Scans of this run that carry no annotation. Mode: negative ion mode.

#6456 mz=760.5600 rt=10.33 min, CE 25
# peak_mz Int.
78.9581 4.5
140.0114 3.6
152.9953 3.3
196.0378 3.1
229.1960 7.9
249.1862 2.2
253.2182 80.1
255.2342 7.3
281.2494 2.7
283.2434 43.8
327.2344 100.0
341.2498 3.3
391.2271 3.7
432.2897 10.9
446.3068 2.8
450.3014 32.1
464.3152 6.5
673.4860 5.2
700.5323 23.0

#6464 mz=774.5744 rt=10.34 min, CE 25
# peak_mz Int.
78.9583 9.8
152.9954 14.8
229.1956 2.7
241.2183 5.4
253.2183 100.0
255.2342 4.2
258.2121 2.4
267.2337 10.4
269.2498 17.0
281.2497 82.6
283.2411 6.4
283.2723 12.4
285.2554 3.2
301.9042 3.8
327.2344 28.0
328.2380 5.6
329.2495 21.4
357.2801 2.8
403.2267 3.1
405.2467 7.0
419.2588 9.8
423.2545 2.9
437.2701 4.6
446.3039 2.4
450.2996 5.8
460.3228 2.7
462.2986 4.0
464.3147 8.5
478.3294 7.1
637.9926 2.3
685.5529 2.2
687.4988 17.1
714.5474 62.0
721.2064 2.7

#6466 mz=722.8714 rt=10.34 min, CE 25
# peak_mz Int.
140.0111 2.2
205.1963 2.1
259.2440 7.6
303.2340 100.0
304.2374 12.3
418.2743 4.6
436.2849 14.8

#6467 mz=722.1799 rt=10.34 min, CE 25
# peak_mz Int.
259.2443 8.2
303.2341 100.0
418.2744 5.3
436.2850 14.1

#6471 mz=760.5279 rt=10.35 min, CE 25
# peak_mz Int.
78.9580 3.6
140.0109 3.9
177.1653 2.2
196.0384 3.5
229.1967 6.9
253.2183 49.9
255.2338 3.2
283.2438 43.3
327.2344 100.0
432.2896 9.5
450.3008 30.1
464.3163 4.8
673.4838 3.1
700.5325 14.8
760.5320 30.0

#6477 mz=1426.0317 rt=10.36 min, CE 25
# peak_mz Int.
76.1047 4.0
88.9370 4.4
253.2174 19.6
255.2340 9.0
259.2449 7.3
267.2341 31.9
269.2496 6.8
281.2501 7.2
303.2342 100.0
436.2868 10.2
476.8168 4.9
702.5052 22.5
722.5137 40.7

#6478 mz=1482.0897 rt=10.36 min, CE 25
# peak_mz Int.
78.9584 3.7
179.1182 3.6
253.2179 22.2
259.2449 4.9
303.2342 100.0
329.2503 46.1
418.2764 6.9
436.2857 14.7
490.8758 4.3
672.5040 7.5
698.5137 5.4
722.5142 37.4
748.5303 31.6

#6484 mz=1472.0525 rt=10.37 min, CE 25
# peak_mz Int.
78.9583 2.7
140.0110 2.6
259.2438 7.5
267.2341 2.0
285.2606 2.8
303.2340 100.0
304.2379 2.3
329.2499 57.9
418.2763 6.0
436.2849 18.2
462.3001 3.1
722.5160 31.0
748.5317 34.9

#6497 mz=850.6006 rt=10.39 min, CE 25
# peak_mz Int.
78.9587 4.2
150.0083 3.4
208.1226 3.3
283.2426 25.8
285.2603 7.2
301.9511 8.4
303.2352 5.4
327.2342 68.8
329.2504 100.0
343.2655 5.7
478.3353 14.2
480.3481 14.5
790.5793 83.1

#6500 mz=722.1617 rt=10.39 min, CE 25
# peak_mz Int.
140.0115 2.1
259.2438 8.0
303.2341 100.0
418.2729 5.0
436.2845 13.9

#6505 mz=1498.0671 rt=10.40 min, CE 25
# peak_mz Int.
78.9582 4.2
140.0121 3.8
199.7928 2.2
255.2361 2.9
259.2440 5.2
281.2534 2.5
285.2608 4.6
301.9012 3.5
303.2342 73.3
305.2494 4.2
329.2498 100.0
418.2737 4.2
436.2828 12.2
462.3044 7.4
598.1213 2.3
748.5321 69.8
774.5573 3.4
918.3035 2.3

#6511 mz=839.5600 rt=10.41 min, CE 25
# peak_mz Int.
78.9583 36.4
152.9955 69.9
158.9232 10.1
168.0410 9.2
227.1284 9.3
231.2585 8.0
259.2435 10.1
283.2651 83.0
284.2679 56.8
303.2340 98.4
304.2383 65.2
329.2505 40.9
330.2542 48.3
331.2631 34.0
332.2691 26.4
419.2594 55.2
420.2632 35.1
437.2703 26.0
438.2747 17.1
493.3523 14.2
752.5344 69.7
779.5853 100.0
839.5592 18.2

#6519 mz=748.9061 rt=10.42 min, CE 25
# peak_mz Int.
78.9583 3.3
140.0116 4.6
196.0376 3.5
241.2186 9.5
259.2443 6.6
285.2603 7.4
301.9040 2.1
303.2341 86.0
304.2379 8.9
329.2500 100.0
330.2536 12.4
418.2756 5.8
436.2846 13.1
444.2914 4.2
462.3014 10.9
463.3039 2.3
688.5289 2.4

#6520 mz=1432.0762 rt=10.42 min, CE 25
# peak_mz Int.
159.8478 2.3
253.2180 100.0
267.2332 3.6
281.2500 7.2
360.9233 2.2
401.9585 2.2
462.3053 5.5
672.4973 12.8
698.5159 28.9
1117.0156 2.6

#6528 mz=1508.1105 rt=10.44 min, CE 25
# peak_mz Int.
78.9583 3.1
140.0114 3.1
205.1968 2.5
241.2186 3.9
253.2185 3.7
255.2345 4.4
259.2441 5.0
281.2505 3.7
285.2604 5.9
301.9540 2.2
303.2342 86.1
304.2380 2.1
329.2500 100.0
418.2769 3.0
436.2851 12.3
444.2905 4.5
462.3007 13.1
688.5328 4.0
715.5792 4.7
716.5900 2.9
744.5636 4.2
748.5322 80.1
774.5468 9.6

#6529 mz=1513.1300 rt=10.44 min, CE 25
# peak_mz Int.
227.2011 2.8
255.2338 100.0
256.2375 28.0
269.2505 2.9
303.2348 7.6
304.2385 2.8
480.3129 4.4
680.6682 2.2
718.5428 40.0
719.5461 38.1
753.5324 2.1
1227.6583 2.4

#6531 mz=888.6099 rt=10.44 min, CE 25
# peak_mz Int.
78.9583 9.6
85.0292 5.2
87.0084 10.0
89.0235 66.7
101.0237 56.3
113.0236 39.5
119.0340 23.7
128.9590 7.2
131.0346 7.3
143.0347 15.6
152.9955 23.4
161.0446 22.0
179.0566 27.2
240.9870 5.1
241.0129 16.8
281.2520 7.0
283.2664 16.6
284.2678 6.7
301.9527 7.5
305.2507 13.3
306.2543 11.4
308.2967 4.8
311.2766 14.3
327.2346 4.7
337.3120 37.1
355.2659 100.0
419.2605 5.4
472.3182 5.0
473.3078 18.3
490.3349 15.8
491.3189 9.6
564.5401 18.6
708.5817 9.4
726.5931 12.6
801.5474 11.5
828.5895 39.8

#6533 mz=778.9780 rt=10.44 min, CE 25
# peak_mz Int.
227.2025 2.5
255.2338 100.0
256.2371 12.6
480.3119 3.6
718.5425 20.1
719.5461 9.7

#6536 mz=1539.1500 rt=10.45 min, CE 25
# peak_mz Int.
168.0426 2.3
255.2339 100.0
256.2372 23.1
281.2498 33.8
282.2528 8.9
480.3088 3.7
718.5427 26.8
719.5469 23.1
744.5583 27.7
745.5617 25.4

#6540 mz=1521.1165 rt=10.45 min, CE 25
# peak_mz Int.
82.8993 19.5
84.1972 22.3
94.0799 25.4
105.7133 23.1
121.6472 20.6
135.1171 26.9
145.3203 23.8
281.2491 26.7
283.2443 47.8
303.2352 46.6
304.2393 34.1
327.2355 100.0
436.9119 23.2
450.2973 24.2
673.4809 24.4
760.5353 68.4
761.5386 66.0
1513.0872 25.6

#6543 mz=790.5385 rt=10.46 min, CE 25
# peak_mz Int.
78.9582 5.3
140.0116 7.6
168.0416 6.3
218.0135 5.2
239.2012 11.2
241.2180 17.9
253.2186 41.5
254.1917 4.9
254.2224 15.5
255.2337 71.2
256.2401 5.9
259.2445 5.2
267.2340 100.0
269.2504 10.3
279.2343 44.8
280.2372 40.7
281.2490 81.6
283.2705 38.0
285.2603 12.8
303.2339 53.4
305.2527 8.8
327.2349 71.4
329.2502 62.5
343.2669 8.3
412.0791 6.1
436.2838 5.3
478.2899 5.2
480.3070 10.5
503.8575 4.5
570.5773 4.7
722.5174 14.4
729.5645 4.9
730.5565 99.6

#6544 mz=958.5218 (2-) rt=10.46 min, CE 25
# peak_mz Int.
85.0720 36.2
178.3897 36.4
217.8479 44.1
290.0899 100.0
352.1807 40.3
389.7304 44.9
402.9615 39.5
443.7063 37.0
478.8320 44.5
723.1824 36.3
1458.2552 46.6

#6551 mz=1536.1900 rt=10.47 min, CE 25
# peak_mz Int.
78.9583 7.8
168.0429 11.1
255.2341 10.9
267.2359 3.5
281.2498 15.1
282.2532 3.1
329.2495 14.9
330.2534 9.2
715.5789 100.0
716.5825 88.4
744.5573 8.9
745.5576 7.7
774.5478 4.3
775.5620 4.4
776.5587 4.4

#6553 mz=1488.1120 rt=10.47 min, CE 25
# peak_mz Int.
140.0113 4.6
145.8484 2.9
152.9193 3.0
170.9040 2.8
253.2189 3.8
267.2342 100.0
281.2497 82.4
301.9059 6.2
361.3071 2.6
728.5271 54.5

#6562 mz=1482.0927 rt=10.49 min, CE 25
# peak_mz Int.
195.8582 2.5
255.2352 3.0
259.2447 7.4
303.2342 100.0
329.2508 8.5
418.2739 3.9
420.0036 3.0
436.2851 10.5
528.3914 2.5
646.2158 2.8
722.5145 39.6
747.1656 2.5
748.5332 13.5
812.2477 2.9
850.5232 2.7
1008.2936 2.7

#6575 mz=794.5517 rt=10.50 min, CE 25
# peak_mz Int.
168.0434 4.7
255.2337 45.7
281.2497 100.0
303.2340 8.8
305.2501 26.1
480.3120 5.5
736.6171 3.0
744.5594 32.5

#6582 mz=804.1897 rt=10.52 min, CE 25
# peak_mz Int.
168.0433 2.6
255.2339 43.4
281.2497 100.0
480.3123 4.5
744.5579 34.6

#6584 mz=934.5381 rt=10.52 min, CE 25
# peak_mz Int.
89.0235 18.8
101.0238 17.1
113.0238 13.9
118.9659 3.9
119.0344 11.0
124.0420 3.4
134.9126 3.2
135.9237 3.3
143.0340 5.0
146.9608 27.2
161.0454 8.6
174.9560 100.0
179.0563 12.5
291.9268 3.6
301.9536 8.2
303.2250 3.7
564.5339 5.8
566.4659 3.9
726.5924 4.2
726.9620 4.5
888.6469 37.5

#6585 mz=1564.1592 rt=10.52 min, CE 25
# peak_mz Int.
168.0430 2.1
255.2338 42.3
281.2497 100.0
480.3116 5.5
744.5583 85.9
745.5647 3.5
804.5803 4.4

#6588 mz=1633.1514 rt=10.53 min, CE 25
# peak_mz Int.
78.9273 2.7
102.1916 2.5
112.9850 100.0
113.9888 3.9
281.2503 9.7
282.2515 3.3
301.9697 4.0
402.7904 3.1
744.5555 3.7
745.5630 3.2
1395.8158 3.7
1609.8232 4.0

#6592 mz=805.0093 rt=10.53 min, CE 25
# peak_mz Int.
168.0428 2.0
224.0696 2.1
255.2338 38.9
256.2383 4.4
281.2497 100.0
282.2530 11.6
480.3140 4.1
744.5585 25.8
745.5626 9.4

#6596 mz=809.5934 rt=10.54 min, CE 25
# peak_mz Int.
172.1226 9.0
255.2346 25.3
256.2357 41.0
257.2407 33.7
258.2438 22.6
275.2988 8.2
281.2501 52.4
282.2535 100.0
283.2561 91.2
284.2587 41.2
285.2617 24.0
747.5640 16.0
749.5701 71.2

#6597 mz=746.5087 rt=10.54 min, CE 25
# peak_mz Int.
168.0430 4.8
224.0695 2.5
255.2339 38.2
256.2373 39.3
257.2401 15.0
281.2498 88.3
282.2531 100.0
283.2561 42.9
481.3148 3.9
482.3169 3.7

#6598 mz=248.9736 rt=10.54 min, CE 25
# peak_mz Int.
81.1042 1.4
152.9123 1.2
184.8097 1.1
248.9741 100.0

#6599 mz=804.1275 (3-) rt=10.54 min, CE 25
# peak_mz Int.
255.2339 22.6
281.2497 62.7
480.3119 4.3
744.5585 100.0

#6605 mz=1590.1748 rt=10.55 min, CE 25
# peak_mz Int.
255.2338 15.1
281.2497 100.0
480.3114 2.1
506.3280 3.2
744.5583 36.2
770.5742 35.7

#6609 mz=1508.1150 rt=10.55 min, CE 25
# peak_mz Int.
230.0475 6.2
255.2335 10.9
259.2447 9.6
281.2502 23.9
282.2537 12.7
294.4120 6.2
303.2346 100.0
329.2507 64.3
369.7982 6.4
436.2848 10.8
462.3038 12.5
724.2653 6.4
748.5304 82.8

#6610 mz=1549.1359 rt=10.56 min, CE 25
# peak_mz Int.
78.9584 24.8
93.1703 6.0
150.9007 6.5
152.9955 49.5
215.1841 6.5
253.2173 8.6
255.2345 15.1
279.2346 16.4
281.2498 53.7
282.2542 19.6
283.2658 100.0
284.2701 26.1
301.9528 10.4
316.7763 6.9
417.2437 10.9
419.2578 49.5
420.2616 18.9
437.2689 20.5
438.2678 11.5
701.5151 63.4
702.5184 49.1
728.5610 11.9
745.5571 7.4
788.5480 30.9
789.5547 34.7
790.5486 6.8
1323.5383 7.1

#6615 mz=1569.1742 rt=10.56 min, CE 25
# peak_mz Int.
78.7592 5.4
78.9164 5.3
255.2346 44.1
256.2372 38.5
257.2398 16.7
281.2500 94.3
281.2825 8.6
282.2532 100.0
283.2566 43.1
284.2585 15.0
744.5610 10.3
745.5641 34.5
746.5674 62.5
747.5672 56.9
748.5681 29.7
749.5768 9.9

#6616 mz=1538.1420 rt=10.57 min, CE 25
# peak_mz Int.
104.8610 5.0
146.6906 6.3
147.4299 5.4
158.1874 5.7
181.4240 5.5
255.2337 100.0
255.2616 7.8
281.2497 94.1
282.2542 7.1
330.2547 6.3
480.3172 9.1
547.9686 5.7
716.5820 6.8
718.5457 46.0
744.5605 50.4

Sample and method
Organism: Homo sapiens
MS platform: ABI Sciex 6600 TripleTOF
Material: Cultured cells
Genotype: wild type
Strain: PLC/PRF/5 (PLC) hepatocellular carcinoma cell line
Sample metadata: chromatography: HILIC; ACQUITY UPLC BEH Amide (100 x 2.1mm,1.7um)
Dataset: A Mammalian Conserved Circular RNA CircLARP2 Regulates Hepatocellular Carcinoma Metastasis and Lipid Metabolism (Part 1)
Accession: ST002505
